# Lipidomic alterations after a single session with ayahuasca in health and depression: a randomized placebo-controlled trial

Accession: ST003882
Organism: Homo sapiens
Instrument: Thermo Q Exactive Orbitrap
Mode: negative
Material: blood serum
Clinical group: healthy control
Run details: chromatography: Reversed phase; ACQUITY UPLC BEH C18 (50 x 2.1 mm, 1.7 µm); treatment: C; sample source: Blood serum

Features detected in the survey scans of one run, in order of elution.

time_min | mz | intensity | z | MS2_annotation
11.80 | 185.0820 | 6.9e5 | - |
11.80 | 357.1921 | 6.3e5 | - |
11.80 | 345.1557 | 6.2e5 | - |
11.81 | 347.1714 | 4.3e5 | - |
11.84 | 243.1238 | 7.7e5 | - |
11.84 | 299.1498 | 7.2e5 | - |
11.84 | 375.2028 | 5.2e5 | - |
11.85 | 201.0769 | 5.1e5 | - |
11.85 | 445.2443 | 4.4e5 | - |
11.86 | 241.2174 | 2.4e6 | - | C15H29O2-
11.86 | 315.1452 | 7.1e5 | - |
11.86 | 155.0714 | 6.3e5 | - |
11.86 | 275.1503 | 5.5e5 | - |
11.87 | 171.1391 | 2.5e6 | - |
11.87 | 253.2174 | 4.9e5 | - |
11.89 | 415.1976 | 4.3e5 | - |
11.90 | 255.1968 | 1.5e6 | - |
11.90 | 339.2904 | 9.9e5 | - |
11.91 | 255.1240 | 4.9e5 | - |
11.92 | 217.1082 | 6.7e5 | - |
11.92 | 459.2604 | 4.8e5 | - |
11.94 | 333.1557 | 5.2e5 | - |
11.96 | 331.1764 | 5.5e5 | - |
11.97 | 297.2436 | 2.0e6 | - |
11.97 | 186.1136 | 4.9e5 | - |
11.98 | 185.1548 | 8.0e5 | - |
11.98 | 243.1602 | 5.0e5 | - |
11.98 | 389.1823 | 4.9e5 | - |
11.98 | 239.1290 | 4.4e5 | - |
12.00 | 257.1397 | 8.3e5 | - |
12.00 | 317.1606 | 7.7e5 | 1 |
12.01 | 283.2644 | 1.9e7 | 1 |
12.01 | 255.2331 | 1.5e7 | 1 |
12.01 | 227.2018 | 3.0e6 | - | C14H27O2-
12.01 | 199.1704 | 2.1e6 | - | C12H23O2-
12.01 | 143.1077 | 2.0e6 | - | C8H15O2-
12.01 | 365.2672 | 1.5e6 | - |
12.01 | 373.1870 | 7.2e5 | - |
12.01 | 178.1238 | 5.8e5 | - |
12.01 | 242.1763 | 5.4e5 | - |
12.01 | 339.3268 | 4.8e5 | - |
12.01 | 507.4782 | 4.7e5 | - |
12.02 | 423.3846 | 7.4e5 | - |
12.02 | 144.0455 | 6.0e5 | - |
12.02 | 259.1553 | 5.8e5 | - |
12.02 | 271.2282 | 5.6e5 | - |
12.02 | 375.1666 | 4.5e5 | - |
12.02 | 345.2283 | 4.3e5 | - |
12.03 | 257.1033 | 5.3e5 | - |
12.04 | 269.2488 | 1.6e6 | - |
12.04 | 269.2125 | 8.1e5 | - |
12.04 | 359.1715 | 6.5e5 | - |
12.04 | 283.1917 | 6.4e5 | - |
12.04 | 228.2050 | 5.3e5 | - |
12.04 | 227.1654 | 4.9e5 | - |
12.05 | 213.1498 | 1.7e6 | - |
12.05 | 281.2488 | 9.5e5 | 1 |
12.05 | 461.2397 | 4.2e5 | - |
12.08 | 213.1861 | 1.1e6 | - |
12.09 | 359.2077 | 4.5e5 | - |
12.10 | 226.1450 | 6.2e5 | - |
12.10 | 271.1190 | 6.1e5 | - |
12.10 | 465.4312 | 5.3e5 | - |
12.10 | 225.1136 | 4.9e5 | - |
12.10 | 311.2957 | 4.8e5 | - |
12.10 | 325.3113 | 4.7e5 | - |
12.10 | 361.1871 | 4.4e5 | - |
12.10 | 289.1295 | 4.4e5 | - |
12.11 | 401.2184 | 6.2e5 | - |
12.11 | 305.1608 | 4.2e5 | - |
12.13 | 241.1447 | 5.5e5 | - |
12.14 | 279.9181 | 1.8e6 | - |
12.14 | 273.1346 | 8.5e5 | - |
12.14 | 201.1133 | 7.7e5 | - |
12.15 | 299.2593 | 2.9e6 | 1 |
12.15 | 369.3011 | 6.3e5 | - |
12.15 | 327.2542 | 5.9e5 | - |
12.15 | 259.1189 | 5.2e5 | - |
12.15 | 341.2334 | 5.1e5 | - |
12.15 | 113.0609 | 4.2e5 | - |
12.15 | 411.3483 | 4.2e5 | - |
12.16 | 171.1027 | 1.5e6 | - | C9H15O3-
12.16 | 187.0977 | 4.3e5 | - |
12.18 | 405.2680 | 5.9e5 | - |
12.18 | 299.1865 | 5.1e5 | - |
12.18 | 301.1658 | 4.9e5 | - |
12.19 | 293.1760 | 1.6e6 | - |
12.19 | 417.2125 | 1.0e6 | - |
12.19 | 381.3376 | 8.2e5 | - |
12.19 | 192.1395 | 5.9e5 | - |
12.19 | 341.1962 | 5.6e5 | - |
12.19 | 173.1183 | 4.7e5 | - |
12.20 | 339.2000 | 7.1e6 | - |
12.20 | 337.2363 | 1.3e6 | - |
12.20 | 199.0977 | 7.9e5 | - |
12.20 | 331.1401 | 6.4e5 | - |
12.20 | 298.2469 | 4.3e5 | - |
12.21 | 315.1811 | 4.5e5 | - |
12.22 | 325.1844 | 1.4e7 | - | C18H29O3S-
12.22 | 207.0122 | 1.8e6 | - |
12.25 | 285.2073 | 6.1e5 | - |
12.30 | 311.1688 | 1.3e7 | 1 | C17H27O3S-
12.30 | 421.2030 | 6.2e5 | - |
12.30 | 379.1551 | 5.2e5 | - |
12.30 | 413.2209 | 4.5e5 | - |
12.31 | 298.1566 | 1.0e6 | - |
12.32 | 389.2184 | 4.3e5 | - |
12.33 | 393.1713 | 1.0e6 | - |
12.33 | 313.1651 | 9.8e5 | - |
12.38 | 340.2032 | 1.5e6 | - |
12.38 | 129.0558 | 1.1e6 | - | C6H9O3-
12.38 | 239.0962 | 9.9e5 | - |
12.39 | 327.1805 | 8.1e5 | - |
12.42 | 326.1878 | 2.8e6 | - |
12.42 | 265.1482 | 2.1e6 | - | C12H25O4S-
12.42 | 387.2028 | 5.3e5 | - |
12.43 | 297.1531 | 5.6e6 | - |
12.43 | 659.5505 | 8.4e5 | - |
12.43 | 317.1970 | 4.9e5 | - |
12.43 | 212.1293 | 4.4e5 | - |
12.43 | 215.1290 | 4.3e5 | - |
12.48 | 381.2625 | 4.5e5 | - |
12.56 | 279.0394 | 7.8e5 | - |
12.56 | 126.9872 | 5.9e5 | - |
12.57 | 139.0071 | 1.4e6 | - | C3H7O4S-
12.60 | 112.9857 | 5.3e6 | - |
12.60 | 185.0278 | 1.7e6 | - | C8H9O3S-
12.61 | 184.0980 | 4.5e5 | - |
12.63 | 215.0926 | 9.7e5 | - |
12.63 | 143.0713 | 6.9e5 | - |
12.68 | 409.1638 | 4.4e5 | - |
12.73 | 124.9914 | 1.3e7 | - |
12.73 | 248.0801 | 5.3e5 | 2 |
12.86 | 279.9181 | 9.4e5 | - |
12.92 | 204.0000 | 5.9e5 | - |
12.92 | 365.1374 | 4.7e5 | - |
12.95 | 209.9491 | 1.2e7 | 1 |
12.95 | 184.9273 | 5.6e5 | - |
12.96 | 198.9077 | 5.2e5 | - |
12.96 | 353.1375 | 4.4e5 | - |
12.97 | 483.3101 | 1.0e6 | - |
12.98 | 182.9301 | 1.3e6 | - |
13.01 | 129.0194 | 6.2e5 | - |
13.02 | 171.8887 | 4.9e5 | - |
13.04 | 510.3287 | 6.2e5 | - |
13.06 | 279.9181 | 1.5e6 | - |
13.06 | 225.9267 | 8.1e5 | - |
13.07 | 273.0983 | 5.7e5 | - |
13.09 | 441.2632 | 1.0e7 | 1 |
13.09 | 513.3024 | 1.2e6 | - |
13.09 | 170.9113 | 6.3e5 | - |
13.09 | 188.0354 | 6.2e5 | - |
13.09 | 591.2799 | 4.7e5 | - |
13.10 | 202.9969 | 9.8e5 | - |
13.10 | 515.3001 | 4.6e5 | - |
13.10 | 197.9303 | 4.3e5 | - |
13.12 | 468.2819 | 6.6e6 | 1 |
13.12 | 168.9142 | 8.6e5 | - |
13.12 | 618.2989 | 5.5e5 | - |
13.12 | 173.0042 | 4.3e5 | - |
13.13 | 245.1031 | 8.9e5 | - | C11H17O6-
13.13 | 204.9939 | 5.2e5 | - |
13.14 | 195.9332 | 9.8e5 | - |
13.14 | 359.9394 | 4.5e5 | - |
13.15 | 493.3388 | 4.6e5 | - |
13.15 | 514.3045 | 4.2e5 | - |
13.16 | 116.9726 | 3.1e6 | - |
13.16 | 121.9441 | 9.4e5 | - |
13.17 | 119.9470 | 2.6e6 | - |
13.17 | 158.9755 | 1.6e6 | - |
13.17 | 269.0885 | 1.5e6 | - |
13.17 | 467.3051 | 1.1e6 | - |
13.17 | 173.0455 | 1.0e6 | - |
13.17 | 229.1081 | 6.3e5 | - |
13.17 | 380.0328 | 4.8e5 | - |
13.19 | 465.3075 | 2.1e7 | - |
13.19 | 353.0137 | 1.5e6 | - |
13.19 | 519.2792 | 1.1e6 | 1 |
13.19 | 115.9208 | 1.0e6 | - |
13.19 | 355.0107 | 7.4e5 | - |
13.21 | 159.0663 | 1.2e6 | - |
13.21 | 118.9696 | 1.0e6 | - |
13.21 | 465.9868 | 5.8e5 | - |
13.22 | 274.9620 | 1.8e6 | - |
13.22 | 280.9794 | 6.9e5 | - |
13.22 | 405.2863 | 6.2e5 | - |
13.23 | 466.3099 | 6.5e6 | - |
13.23 | 438.9678 | 1.3e6 | - |
13.23 | 362.9819 | 8.3e5 | - |
13.23 | 137.0275 | 7.8e5 | - |
13.23 | 469.0292 | 6.5e5 | - |
13.25 | 305.0233 | 3.9e6 | 1 |
13.25 | 157.0506 | 1.7e6 | - |
13.26 | 141.0169 | 7.4e7 | 1 |
13.26 | 143.9914 | 2.8e6 | - |
13.26 | 383.9839 | 1.2e6 | - |
13.26 | 227.0530 | 7.6e5 | - |
13.27 | 223.0201 | 4.3e6 | - |
13.27 | 463.0126 | 4.2e6 | - |
13.27 | 145.0506 | 3.5e6 | 1 |
13.27 | 356.9649 | 1.9e6 | 1 |
13.27 | 545.0155 | 1.5e6 | - |
13.27 | 301.9807 | 1.3e6 | - |
13.27 | 520.9708 | 6.6e5 | - |
13.27 | 230.0282 | 6.0e5 | - |
13.27 | 143.0349 | 5.8e5 | - |
13.27 | 440.9648 | 4.3e5 | - |
13.28 | 387.0263 | 1.8e6 | 1 |
13.28 | 627.0189 | 5.9e5 | - |
13.29 | 818.5922 | 1.0e6 | - |
13.29 | 232.9245 | 6.1e5 | - |
13.29 | 276.9588 | 6.0e5 | - |
13.29 | 137.0275 | 6.0e5 | - |
13.29 | 141.0215 | 5.0e5 | - |
13.31 | 382.0127 | 1.3e6 | 1 |
13.31 | 434.9324 | 4.4e5 | - |
13.32 | 451.2919 | 1.5e6 | - |
13.32 | 279.9180 | 1.1e6 | - |
13.32 | 400.9984 | 8.7e5 | - |
13.33 | 178.9783 | 4.7e5 | - |
13.33 | 819.5947 | 4.7e5 | - |
13.33 | 254.9611 | 4.2e5 | - |
13.33 | 546.0189 | 4.2e5 | - |
13.34 | 464.0159 | 6.4e5 | - |
13.34 | 530.9999 | 5.5e5 | - |
13.35 | 192.9586 | 6.5e6 | - |
13.35 | 219.9776 | 3.7e6 | 1 |
13.35 | 127.0013 | 3.2e6 | - |
13.35 | 284.9906 | 2.5e6 | - |
13.35 | 194.9557 | 2.3e6 | - |
13.35 | 574.9668 | 5.1e5 | - |
13.35 | 300.0804 | 5.1e5 | - |
13.35 | 541.9732 | 4.3e5 | - |
13.37 | 366.9936 | 2.1e6 | 1 |
13.37 | 352.9291 | 1.0e6 | - |
13.37 | 291.0077 | 5.7e5 | - |
13.37 | 394.9815 | 5.1e5 | - |
13.37 | 477.9860 | 4.6e5 | - |
13.38 | 176.9810 | 9.8e5 | - |
13.39 | 236.9923 | 2.4e6 | 1 |
13.39 | 187.0098 | 1.5e6 | 1 |
13.39 | 432.9508 | 1.1e6 | - |
13.39 | 596.9573 | 4.3e5 | - |
13.40 | 360.9767 | 2.1e6 | - |
13.40 | 524.9828 | 1.3e6 | 1 |
13.40 | 448.9967 | 1.1e6 | - |
13.40 | 703.0049 | 8.2e5 | - |
13.40 | 478.9848 | 5.2e5 | - |
13.40 | 688.9890 | 5.2e5 | - |
13.40 | 622.0048 | 4.9e5 | - |
13.41 | 381.0093 | 1.1e7 | - |
13.41 | 202.9875 | 9.5e6 | 1 |
13.41 | 514.9544 | 6.5e5 | - |
13.41 | 459.9700 | 6.1e5 | - |
13.41 | 396.9831 | 5.1e5 | - |
13.43 | 476.9846 | 1.5e6 | - |
13.43 | 344.9990 | 9.9e5 | 1 |
13.43 | 377.9668 | 9.5e5 | - |
13.43 | 254.9489 | 9.2e5 | - |
13.43 | 606.9859 | 7.0e5 | - |
13.43 | 269.0132 | 7.0e5 | - |
13.43 | 379.0035 | 5.5e5 | - |
13.43 | 314.9802 | 5.0e5 | - |
13.43 | 270.9261 | 4.8e5 | - |
13.44 | 442.9799 | 1.5e6 | - |
13.44 | 334.9704 | 6.0e5 | - |
13.44 | 600.9689 | 5.6e5 | - |
13.44 | 238.9896 | 4.9e5 | - |
13.44 | 554.9716 | 4.8e5 | - |
13.45 | 621.0017 | 2.3e6 | - |
13.45 | 365.0316 | 1.5e6 | 1 |
13.45 | 523.0208 | 1.3e6 | 1 |
13.45 | 778.9915 | 7.0e5 | - |
13.45 | 574.9505 | 6.1e5 | 1 |
13.45 | 447.0350 | 5.7e5 | - |
13.45 | 756.9960 | 5.1e5 | - |
13.45 | 600.0089 | 5.1e5 | 1 |
13.45 | 216.9159 | 5.1e5 | - |
13.45 | 656.9561 | 4.3e5 | - |
13.45 | 501.0264 | 4.1e5 | - |
13.46 | 299.0062 | 3.0e7 | 1 |
13.46 | 456.9956 | 1.3e7 | 1 |
13.46 | 283.0287 | 5.6e6 | 1 |
13.46 | 538.9985 | 5.6e6 | 1 |
13.46 | 441.0178 | 3.0e6 | 1 |
13.46 | 217.0389 | 1.9e6 | - |
13.46 | 350.9478 | 1.5e6 | - |
13.46 | 568.9482 | 1.0e6 | 1 |
13.46 | 681.0097 | 6.5e5 | 1 |
13.46 | 854.9769 | 5.4e5 | - |
13.46 | 352.9448 | 4.8e5 | - |
13.48 | 517.0038 | 2.9e6 | 1 |
13.48 | 302.9991 | 6.5e5 | - |
13.48 | 428.9151 | 5.1e5 | - |
13.49 | 201.0255 | 3.6e7 | 1 |
13.49 | 374.9922 | 3.1e7 | 1 |
13.49 | 359.0148 | 1.1e7 | 1 |
13.49 | 599.0072 | 1.4e6 | - |
13.49 | 378.9850 | 1.4e6 | 1 |
13.49 | 460.9884 | 5.7e5 | - |
13.49 | 674.9931 | 4.8e5 | - |
13.49 | 224.9928 | 4.4e5 | - |
13.49 | 472.9692 | 4.3e5 | - |
13.50 | 217.0030 | 2.1e8 | 1 |
13.50 | 614.9846 | 4.7e6 | 1 |
13.50 | 220.9959 | 4.7e6 | 1 |
13.50 | 772.9740 | 1.0e6 | 1 |
13.50 | 203.9827 | 5.3e5 | - |
13.51 | 532.9815 | 4.8e6 | 1 |
13.51 | 696.9878 | 2.0e6 | 1 |
13.51 | 690.9708 | 1.0e6 | 1 |
13.51 | 343.0371 | 9.9e5 | 1 |
13.54 | 217.0171 | 4.8e5 | - |
13.55 | 218.9991 | 1.5e6 | - |
13.55 | 216.9921 | 1.4e6 | - |
13.56 | 686.5693 | 1.5e6 | 1 |
13.57 | 537.3469 | 5.5e6 | 1 |
13.57 | 540.3214 | 2.6e6 | 1 |
13.57 | 775.6133 | 2.5e6 | 1 |
13.57 | 778.5873 | 2.3e6 | 1 |
13.57 | 513.3022 | 2.1e6 | 1 |
13.57 | 659.5503 | 1.7e6 | 1 |
13.57 | 339.1999 | 1.3e6 | 1 |
13.57 | 751.5684 | 1.1e6 | 1 |
13.57 | 670.5742 | 7.3e5 | 1 |
13.57 | 483.3101 | 6.6e5 | - |
13.57 | 279.9180 | 5.0e5 | - |
13.57 | 510.3287 | 4.5e5 | - |
13.57 | 326.1875 | 4.2e5 | - |
13.61 | 217.0118 | 7.7e5 | - |
13.62 | 217.0874 | 5.6e5 | - |
13.64 | 132.8678 | 1.5e6 | - |
13.68 | 540.3214 | 1.3e6 | - |
13.68 | 136.8631 | 4.6e5 | - |
13.69 | 134.8650 | 7.6e5 | - |
13.69 | 141.0205 | 5.4e5 | - |
13.77 | 276.9313 | 8.0e5 | - |
13.77 | 537.3469 | 7.7e5 | - |
13.77 | 540.3215 | 6.6e5 | - |
13.77 | 200.9451 | 5.1e5 | - |
13.78 | 254.9493 | 9.5e5 | - |
13.78 | 194.9281 | 8.4e5 | - |
13.83 | 146.9659 | 1.4e7 | - |
